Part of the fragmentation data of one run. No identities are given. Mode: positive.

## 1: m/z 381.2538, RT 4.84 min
381.2534[100]
379.2389[9]
341.1967[6]
340.1852[11]
339.1829[24]
322.1737[8]
321.1714[38]
273.2071[11]
261.1383[13]
241.0582[5]
213.1095[5]
184.1510[6]
177.1067[6]
173.1111[5]
171.0951[6]
163.1266[5]
161.1074[8]
156.1192[5]
149.1128[5]
147.0943[11]
135.0924[8]
133.0770[10]
123.0904[7]
121.0748[6]
119.0587[8]
107.0566[9]
95.0556[12]
81.0408[5]

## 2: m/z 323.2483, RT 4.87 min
287.2235[12]
278.2441[13]
277.2398[65]
191.1616[15]
189.1426[16]
177.1436[26]
163.1288[38]
161.1096[13]
151.1243[8]
150.1127[9]
149.1096[100]
147.0953[15]
139.0874[10]
137.1084[9]
135.0926[88]
133.0768[20]
123.0908[14]
121.0761[49]
119.0617[9]
113.0678[13]
109.0737[33]
107.0572[26]
105.0414[12]
95.0563[44]
93.0405[17]
91.0256[8]
81.0393[26]
79.0226[11]

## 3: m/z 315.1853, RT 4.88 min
315.1848[13]
269.1764[5]
251.1651[2]
227.1269[8]
214.1139[2]
213.1105[16]
209.1155[6]
200.0981[2]
199.0940[16]
188.0962[13]
187.0926[100]
173.0760[4]
172.0648[2]
171.0961[2]
171.0600[14]
159.0952[2]
157.0431[7]
147.0936[2]
147.0576[9]
145.0414[8]
143.0625[2]
133.0762[2]
131.0606[6]
129.0447[3]
117.0435[3]

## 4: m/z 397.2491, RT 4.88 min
397.2524[7]
395.3423[4]
395.2187[6]
389.1566[7]
379.3139[4]
367.1793[5]
365.2216[6]
359.1513[5]
357.1957[8]
350.2320[10]
349.2251[29]
337.1644[10]
310.1585[13]
309.1567[100]
307.2155[5]
277.1259[6]
223.1141[34]
209.0925[17]
187.0958[7]
159.0941[6]
157.0815[4]
149.1097[7]
145.0799[6]
135.0558[4]
131.0600[4]
107.0579[4]
95.0574[5]

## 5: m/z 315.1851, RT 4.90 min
315.1844[11]
269.1770[4]
227.1269[8]
213.1105[15]
209.1150[6]
199.0938[15]
188.0962[11]
187.0926[100]
173.0756[4]
172.0650[3]
171.0963[2]
171.0600[15]
159.0949[3]
157.0428[7]
147.0576[9]
145.0418[7]
143.0619[3]
131.0608[6]
129.0449[3]
117.0435[3]

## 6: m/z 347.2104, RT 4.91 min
347.2105[100]
345.1910[7]
303.1777[5]
285.1724[5]
253.1796[9]
249.1710[7]
243.1954[11]
201.1101[7]
197.1134[9]
187.1320[9]
171.0948[13]
165.1065[5]
165.0727[6]
159.0967[8]
159.0551[5]
157.0772[5]
155.0622[5]
149.0730[7]
147.0984[8]
145.0779[6]
135.0934[8]
133.0759[10]
130.0529[5]
121.0732[7]
119.0612[5]
109.0726[5]
107.0573[15]
81.0404[5]

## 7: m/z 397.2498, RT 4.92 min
395.2324[7]
359.1522[8]
350.2308[11]
349.2227[15]
347.2053[6]
337.1668[14]
310.1607[14]
309.1575[100]
253.1800[6]
224.1185[9]
223.1146[35]
209.0979[14]
187.1280[7]
187.0896[6]
175.0916[5]
147.0919[6]
109.0387[9]

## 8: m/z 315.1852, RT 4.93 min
315.1852[11]
271.1922[2]
269.1768[4]
227.1266[7]
226.1189[2]
214.1135[2]
213.1107[17]
209.1152[6]
201.1096[2]
200.0974[2]
199.0937[16]
197.1145[2]
188.0960[12]
187.0928[100]
173.0754[4]
172.0651[2]
171.0969[3]
171.0600[17]
159.0954[4]
157.0431[8]
147.0941[3]
147.0577[10]
145.0419[8]
143.0620[3]
131.0608[7]
129.0451[4]
117.0435[4]
109.0741[2]

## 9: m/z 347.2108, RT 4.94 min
347.2101[100]
329.2412[5]
271.1986[6]
249.1707[8]
243.1936[6]
219.0756[5]
201.1101[7]
197.1159[9]
185.1126[9]
183.0933[7]
173.1088[10]
171.0818[6]
161.1110[6]
161.0748[11]
159.0943[12]
151.0890[7]
151.0519[5]
147.0934[11]
147.0590[5]
145.0812[8]
143.0622[5]
123.0538[7]
121.0761[8]
119.0605[8]
107.0598[11]
105.0434[6]
96.0603[6]
93.0423[7]

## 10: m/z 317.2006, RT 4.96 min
317.2007[32]
272.1946[20]
271.1926[100]
255.1972[11]
253.1810[22]
243.1956[16]
229.1426[10]
215.1257[15]
213.1100[11]
199.0937[12]
197.1157[12]
189.1085[33]
187.0927[60]
175.0915[10]
171.0954[13]
171.0600[11]
163.0892[14]
159.0947[20]
149.0733[93]
147.0942[18]
147.0584[17]
145.0784[18]
133.0765[20]
131.0609[12]
121.0750[13]
109.0739[95]
107.0582[15]
105.0418[15]

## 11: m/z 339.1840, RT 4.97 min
339.1836[100]
323.1879[5]
295.1942[7]
256.2493[4]
239.1664[3]
191.1616[5]
161.1106[3]
147.0574[4]
145.0789[5]
133.0750[3]
109.0735[4]
97.0340[3]
95.0564[3]
93.0391[5]

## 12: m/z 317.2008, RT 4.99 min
317.2005[31]
271.1932[32]
269.1771[9]
253.1814[7]
229.1432[8]
227.1276[8]
215.1261[6]
199.0934[5]
189.1086[12]
187.0929[12]
173.0756[8]
171.0597[8]
163.0909[10]
150.0772[10]
149.0735[100]
147.0940[6]
147.0575[14]
145.0780[6]
139.0880[7]
135.0925[5]
133.0770[14]
133.0404[8]
121.0757[6]
121.0391[9]
109.0740[24]
107.0577[9]
107.0218[11]
105.0423[7]

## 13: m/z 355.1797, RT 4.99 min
355.1795[15]
342.1724[8]
339.1809[6]
338.1707[21]
337.1685[100]
329.1667[4]
323.1512[7]
322.1780[4]
321.1710[21]
320.1627[7]
311.1806[7]
310.1797[46]
309.1732[4]
305.1398[31]
295.1572[6]
293.1789[7]
239.1257[4]
224.1001[4]
197.1139[3]
193.1042[3]
191.0854[7]
184.0684[4]
177.0664[5]
159.0941[5]
123.0922[3]
122.0077[16]
108.9985[10]
105.0413[4]

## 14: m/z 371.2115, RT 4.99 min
371.2111[100]
254.1787[3]
253.1818[24]
212.1355[3]
211.1303[5]
197.1174[3]
185.1101[4]
173.1148[3]
161.1113[3]
159.0955[3]
147.0928[3]
121.0737[5]
93.0401[4]

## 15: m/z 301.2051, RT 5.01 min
301.2046[44]
256.2010[12]
255.1968[43]
241.1801[45]
217.1047[17]
213.1471[19]
199.1300[44]
193.1035[24]
187.0926[11]
185.1136[22]
173.1125[20]
171.0961[28]
163.0902[11]
159.0952[20]
157.0791[23]
147.0938[100]
145.0779[44]
143.0622[25]
135.0922[12]
133.0768[59]
131.0609[18]
123.0911[89]
121.0752[14]
119.0594[18]
109.0742[47]
107.0578[15]
105.0420[26]
81.0386[13]

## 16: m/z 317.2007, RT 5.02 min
317.2008[33]
271.1924[44]
269.1763[10]
253.1819[19]
243.1957[35]
211.1311[12]
197.1144[11]
189.1080[12]
187.1283[11]
187.0934[13]
175.0918[9]
173.1120[11]
173.0758[11]
163.0905[15]
161.1111[14]
159.0952[20]
149.0734[100]
147.0936[24]
147.0572[19]
145.0783[14]
135.0927[9]
133.0768[17]
133.0399[9]
125.0716[10]
121.0750[11]
109.0736[14]
107.0582[17]
105.0421[12]

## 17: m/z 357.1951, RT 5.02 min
357.1944[100]
340.2169[6]
338.1707[6]
337.1688[21]
330.1667[16]
329.1615[97]
313.2255[11]
312.2214[42]
310.1776[11]
299.1889[6]
298.2036[7]
271.1958[7]
270.2090[15]
254.1851[11]
253.1806[58]
211.1301[14]
204.1200[22]
197.1141[30]
191.0854[45]
190.1045[11]
176.0864[7]
169.0798[8]
161.1120[8]
155.0640[6]
149.0737[6]
147.0938[8]
145.0773[6]
109.0740[6]

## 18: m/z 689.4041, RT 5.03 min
375.2072[2]
359.2026[2]
358.1985[20]
357.1953[100]
356.1831[5]
355.1797[22]
329.1632[10]
321.1722[3]
318.2084[3]
302.2087[7]
301.2050[28]
272.2008[3]
191.0862[3]

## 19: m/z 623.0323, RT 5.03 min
623.0314[100]
558.0155[25]
541.0057[9]
540.0042[85]
478.9831[4]
477.9860[31]
475.9891[19]
457.9795[5]
455.9841[18]
415.9663[13]
413.9712[12]
393.9642[18]
353.9466[5]
351.9514[6]
331.9442[10]
289.9323[5]
269.9230[4]

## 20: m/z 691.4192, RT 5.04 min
375.2067[2]
359.2018[3]
358.1991[23]
357.1954[100]
356.1838[3]
355.1797[13]
330.1668[2]
329.1633[11]
191.0856[3]

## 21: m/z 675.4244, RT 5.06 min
375.2061[4]
359.2026[3]
358.1989[24]
357.1955[100]
355.1789[3]
347.2104[2]
343.2127[4]
342.2037[14]
341.1998[64]
340.1873[7]
339.1840[29]
330.1666[2]
329.1631[11]
324.1920[7]
323.1883[35]
307.2150[2]
191.0853[3]

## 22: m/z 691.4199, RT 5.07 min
375.2072[2]
359.2013[3]
358.1986[24]
357.1954[100]
330.1657[2]
329.1628[10]
191.0855[3]

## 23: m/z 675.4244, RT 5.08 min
375.2071[3]
359.2029[4]
358.1983[26]
357.1954[100]
347.2109[2]
343.2126[5]
342.2030[14]
341.2000[62]
340.1880[5]
339.1841[30]
330.1680[2]
329.1632[11]
324.1919[9]
323.1887[35]
307.2149[3]
301.2064[3]
191.0869[4]

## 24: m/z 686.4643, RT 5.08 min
375.2080[3]
358.1996[3]
357.1957[87]
355.1800[3]
352.2408[2]
351.2377[3]
350.2302[11]
349.2262[43]
335.2121[5]
329.1628[11]
319.2131[3]
318.2092[10]
303.2117[3]
302.2084[22]
301.2051[100]
300.1975[2]
273.2048[3]
272.2004[12]
271.1925[4]
253.1819[2]
191.0858[4]

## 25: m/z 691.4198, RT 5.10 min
691.4182[3]
689.4049[3]
379.1776[4]
375.2089[3]
371.2112[3]
361.1920[5]
359.2083[2]
358.1983[23]
357.1952[100]
355.1785[5]
349.2271[12]
347.2102[6]
341.1955[5]
339.1815[4]
330.1661[3]
329.1627[13]
323.1884[3]
315.1876[2]
301.2068[4]
191.0841[3]

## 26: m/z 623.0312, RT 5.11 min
623.0315[100]
558.0135[30]
541.0078[9]
540.0040[92]
477.9855[34]
475.9888[19]
457.9800[5]
455.9845[16]
415.9661[14]
413.9712[13]
393.9647[19]
373.9569[4]
353.9480[4]
351.9506[7]
333.9399[4]
331.9445[12]
329.9487[4]
289.9311[5]

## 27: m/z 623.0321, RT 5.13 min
623.0320[100]
558.0150[29]
541.0068[11]
540.0041[91]
477.9861[37]
475.9902[18]
457.9776[6]
455.9822[17]
415.9664[9]
413.9700[10]
393.9642[20]
351.9520[8]
331.9442[10]
289.9328[5]
287.9356[4]
269.9246[4]

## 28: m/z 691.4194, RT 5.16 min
691.4224[2]
361.1670[2]
359.2035[4]
358.1994[25]
357.1957[100]
349.2302[2]
340.1904[9]
339.1844[17]
323.1874[3]
321.1697[2]

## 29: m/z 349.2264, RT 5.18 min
349.2250[100]
301.2067[6]
254.1836[4]
253.1773[6]
227.1231[5]
199.1325[4]
197.1116[6]
195.0798[9]
175.0928[4]
173.1095[9]
171.0972[4]
157.0741[4]
155.0631[4]
145.0772[10]
133.0777[4]
121.0746[4]
119.0585[6]
107.0580[8]
91.0260[5]

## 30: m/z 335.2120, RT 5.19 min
299.1878[19]
271.1931[41]
254.1849[12]
253.1810[63]
244.1993[14]
243.1963[100]
225.1469[11]
211.1315[15]
197.1143[23]
187.1291[23]
185.1130[15]
173.1119[37]
171.0966[26]
161.1115[28]
159.0947[26]
151.0892[48]
149.1095[12]
147.0936[33]
145.0779[31]
135.0922[16]
133.0770[81]
123.0919[17]
121.0748[15]
119.0588[22]
109.0749[15]
107.0584[41]
105.0416[16]
95.0562[17]

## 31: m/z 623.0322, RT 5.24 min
623.0315[100]
558.0168[23]
541.0065[10]
540.0041[82]
478.9846[5]
477.9862[28]
475.9899[17]
457.9782[5]
455.9835[15]
415.9670[13]
413.9705[12]
393.9647[16]
351.9512[6]
333.9396[4]
331.9448[9]
291.9274[4]
290.9156[4]
289.9309[5]

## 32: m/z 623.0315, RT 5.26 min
623.0318[100]
559.0181[4]
558.0158[26]
541.0076[9]
540.0038[86]
477.9862[33]
475.9902[18]
457.9794[4]
455.9836[14]
415.9651[11]
413.9716[12]
395.9583[4]
393.9636[19]
353.9457[4]
351.9519[7]
331.9453[10]
289.9309[6]
269.9242[4]

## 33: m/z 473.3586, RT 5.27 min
471.3437[100]
453.3330[11]
425.3344[12]
407.3295[11]
317.2010[21]
303.2224[14]
271.1954[11]
235.1540[55]
217.1438[14]
207.1595[14]
205.1420[33]
203.1617[21]
191.1584[22]
190.1475[10]
189.1445[54]
187.1309[17]
179.0860[21]
177.1428[25]
175.1276[44]
173.1137[14]
161.1108[17]
159.0948[11]
147.0964[16]
135.0933[15]
133.0772[17]
121.0749[15]
107.0595[11]
95.0559[10]

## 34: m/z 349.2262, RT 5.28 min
349.2260[100]
347.2107[7]
253.1797[6]
211.1368[5]
209.0959[6]
199.1284[5]
195.0808[4]
185.1128[5]
173.1124[10]
147.0950[7]
145.0774[5]
135.0921[7]
133.0768[4]
131.0610[7]
121.0744[10]
119.0590[7]
99.0146[4]
95.0552[4]

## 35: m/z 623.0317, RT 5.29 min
623.0319[100]
558.0146[28]
541.0071[9]
540.0041[85]
477.9856[31]
475.9902[19]
457.9797[5]
455.9853[15]
415.9676[10]
413.9710[11]
395.9583[4]
393.9635[18]
353.9467[4]
351.9532[5]
331.9434[9]
329.9474[4]
291.9272[4]
289.9314[7]

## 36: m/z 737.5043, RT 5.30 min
737.5047[100]
735.4122[1]
357.1987[1]
349.2247[1]
184.0539[2]

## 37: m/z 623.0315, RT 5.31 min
623.0318[100]
558.0147[29]
541.0056[11]
540.0038[91]
477.9856[36]
475.9910[20]
457.9813[5]
455.9839[19]
415.9680[13]
413.9715[13]
393.9640[19]
373.9575[5]
353.9460[5]
351.9532[7]
331.9449[10]
289.9305[6]
269.9257[4]

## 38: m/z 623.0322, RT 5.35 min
623.0319[100]
558.0159[27]
541.0065[9]
540.0044[80]
478.9848[4]
477.9857[30]
475.9889[18]
457.9808[6]
455.9844[15]
415.9673[12]
413.9721[11]
395.9619[4]
393.9643[18]
373.9564[4]
353.9463[5]
351.9524[7]
331.9449[9]
290.9141[4]
289.9313[5]

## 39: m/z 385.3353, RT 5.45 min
385.3355[22]
311.2982[22]
310.3000[60]
293.2745[9]
292.2883[25]
282.3042[5]
269.2901[15]
268.2869[100]
149.1098[8]
135.0927[5]
123.0914[5]
121.0745[6]
111.0895[6]
111.0532[5]
109.0735[13]
107.0586[6]
103.0220[9]
101.0426[6]
100.0485[4]
97.0725[8]
97.0360[10]
96.0517[7]
95.0564[11]
93.0405[4]
85.0101[4]
83.0548[7]
81.0389[8]
69.0374[4]

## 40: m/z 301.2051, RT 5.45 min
301.2060[5]
255.1967[8]
213.1462[4]
199.1290[7]
185.1131[13]
181.0824[4]
174.1155[4]
173.1122[35]
171.0968[5]
160.0988[3]
159.0954[28]
157.0793[6]
155.0633[5]
147.0938[14]
145.0782[9]
143.0622[15]
135.0928[3]
134.0804[9]
133.0766[100]
131.0608[35]
129.0450[4]
123.0909[5]
118.0487[3]
117.0435[22]
109.0735[14]
105.0417[9]
95.0561[4]
91.0245[5]

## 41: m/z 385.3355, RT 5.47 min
385.3354[17]
312.3015[4]
311.2976[24]
310.2999[61]
293.2859[7]
293.2741[7]
292.2885[31]
282.3041[7]
269.2901[18]
268.2869[100]
149.1094[9]
135.0925[6]
123.0915[7]
121.0745[5]
111.0895[6]
109.0744[9]
107.0578[6]
103.0215[8]
97.0721[10]
97.0363[11]
96.0523[7]
95.0562[8]
93.0407[6]
85.0091[5]
83.0549[8]
81.0388[5]
69.0372[5]
60.0104[4]

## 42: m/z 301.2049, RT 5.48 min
301.2031[3]
255.1956[7]
213.1465[4]
199.1289[8]
197.1141[3]
185.1136[14]
183.0977[3]
181.0812[3]
174.1148[3]
173.1120[30]
171.0956[4]
169.0796[3]
160.0995[6]
159.0950[35]
157.0785[7]
147.0943[13]
145.0778[7]
143.0621[14]
135.0923[3]
134.0804[7]
133.0767[100]
132.0640[4]
131.0609[35]
129.0443[4]
123.0906[4]
117.0438[21]
109.0738[13]
105.0410[6]

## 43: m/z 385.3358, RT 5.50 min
385.3351[17]
325.3038[4]
311.2989[27]
310.2998[54]
293.2750[8]
292.2880[28]
282.3022[5]
269.2891[19]
268.2867[100]
149.1096[8]
135.0923[5]
123.0915[6]
121.0757[5]
111.0888[5]
109.0739[12]
107.0578[9]
103.0226[8]
101.0436[5]
97.0719[11]
97.0364[8]
96.0518[6]
95.0557[9]
93.0408[5]
83.0543[8]
82.0351[4]
81.0389[6]
79.0232[4]
69.0368[5]

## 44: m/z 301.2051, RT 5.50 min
255.1959[6]
253.1840[3]
223.1310[3]
213.1459[3]
199.1304[7]
197.1155[3]
187.1290[4]
185.1128[15]
181.0818[3]
174.1160[5]
173.1122[34]
171.0958[4]
160.0981[3]
159.0948[41]
157.0799[6]
147.0943[11]
145.0783[8]
143.0619[13]
135.0914[3]
134.0805[10]
133.0766[100]
131.0610[34]
129.0447[3]
118.0484[4]
117.0433[24]
109.0737[12]
105.0417[9]
91.0235[5]

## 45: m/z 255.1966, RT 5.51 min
186.1162[6]
185.1135[46]
174.1163[8]
173.1116[100]
171.0966[4]
159.0953[6]
157.0795[4]
155.0633[3]
144.0682[6]
143.0621[38]
142.0529[2]
133.0795[3]
132.0644[7]
131.0610[97]
129.0444[9]
128.0367[10]
117.0427[6]

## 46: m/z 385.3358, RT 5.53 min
385.3366[19]
312.2993[6]
311.2990[26]
310.3001[57]
293.2749[7]
292.2880[36]
282.3051[7]
275.2599[4]
269.2908[18]
268.2865[100]
149.1099[9]
135.0925[6]
121.0756[4]
111.0890[4]
109.0741[11]
107.0582[9]
103.0218[8]
101.0425[4]
100.0469[4]
97.0733[10]
97.0350[11]
96.0519[6]
95.0561[13]
93.0397[5]
85.0094[5]
83.0541[9]
81.0383[7]
69.0368[5]

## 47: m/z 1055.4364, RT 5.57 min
1055.4382[100]
1053.6144[4]
1052.6508[4]
1052.5862[3]
1052.4834[3]
925.4527[3]
711.2966[4]
693.4026[3]
689.4164[3]
625.2446[5]
540.2170[3]
539.2043[3]
513.2802[3]
443.2412[3]
386.3410[3]
385.3364[10]
367.1295[5]
361.1968[3]
283.0950[3]
184.0603[5]
175.0922[4]
155.0463[4]
152.0372[3]
147.0193[3]
133.0782[5]
107.0565[3]
93.0396[5]

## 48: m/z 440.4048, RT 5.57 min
440.4072[46]
341.3150[22]
340.3122[100]
301.2765[4]
300.2800[15]
284.2552[15]
283.2502[65]
211.1311[4]
203.1631[5]
201.1454[4]
199.1306[3]
175.1286[5]
173.0764[4]
171.0965[5]
163.1263[5]
161.0759[5]
159.0949[4]
147.0933[7]
145.0793[4]
135.0921[5]
133.0779[7]
123.0926[4]
117.0432[4]
109.0724[8]
107.0560[3]
105.0434[4]
102.0629[12]
95.0576[6]

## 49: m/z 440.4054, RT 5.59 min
440.4045[45]
425.2976[8]
341.3191[19]
340.3114[100]
300.2798[10]
284.2543[18]
283.2524[84]
269.1806[6]
203.1645[6]
191.1606[7]
189.1458[10]
187.1315[7]
175.1268[6]
175.0905[6]
161.1117[11]
161.0756[7]
159.0963[7]
157.0779[8]
149.1100[6]
147.0945[13]
135.0907[6]
133.0775[9]
123.0908[13]
119.0605[6]
107.0577[7]
102.0648[11]
95.0578[9]
93.0408[6]

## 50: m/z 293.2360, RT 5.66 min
261.2075[5]
173.1107[6]
163.1292[5]
159.0951[19]
149.1111[9]
147.0927[6]
145.0779[10]
137.1105[8]
135.0923[12]
133.0767[8]
131.0609[21]
123.0903[10]
121.0754[17]
119.0601[12]
117.0436[6]
109.0741[32]
107.0586[19]
105.0419[21]
97.0736[4]
97.0352[4]
96.0579[6]
95.0566[100]
93.0404[31]
91.0245[12]
82.0430[5]
81.0386[76]
79.0228[20]
67.0206[33]

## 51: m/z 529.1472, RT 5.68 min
529.1456[83]
527.3326[6]
527.1365[4]
526.5829[2]
487.1242[5]
486.1262[26]
485.1196[100]
483.1007[5]
468.1107[4]
467.1104[10]
459.1278[7]
458.1244[21]
457.1233[91]
456.1176[4]
442.0957[3]
441.0912[15]
440.1209[5]
439.1151[11]
429.1264[2]
429.0903[4]
423.0789[6]
414.1039[8]
413.0962[38]
412.0818[3]
411.0689[3]
397.0982[2]
297.3214[2]
249.1002[2]

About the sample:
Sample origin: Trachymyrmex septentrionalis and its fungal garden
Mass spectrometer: impact HD
This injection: material: fungus garden; latitude and longitude as deposited: 34.59 N, 78.45 W; extract: dichloromethane:methanol 2:1
Study: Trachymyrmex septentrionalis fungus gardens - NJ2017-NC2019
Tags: Trachymyrmex septentrionalis, Fungus garden, Fungus-growing ants
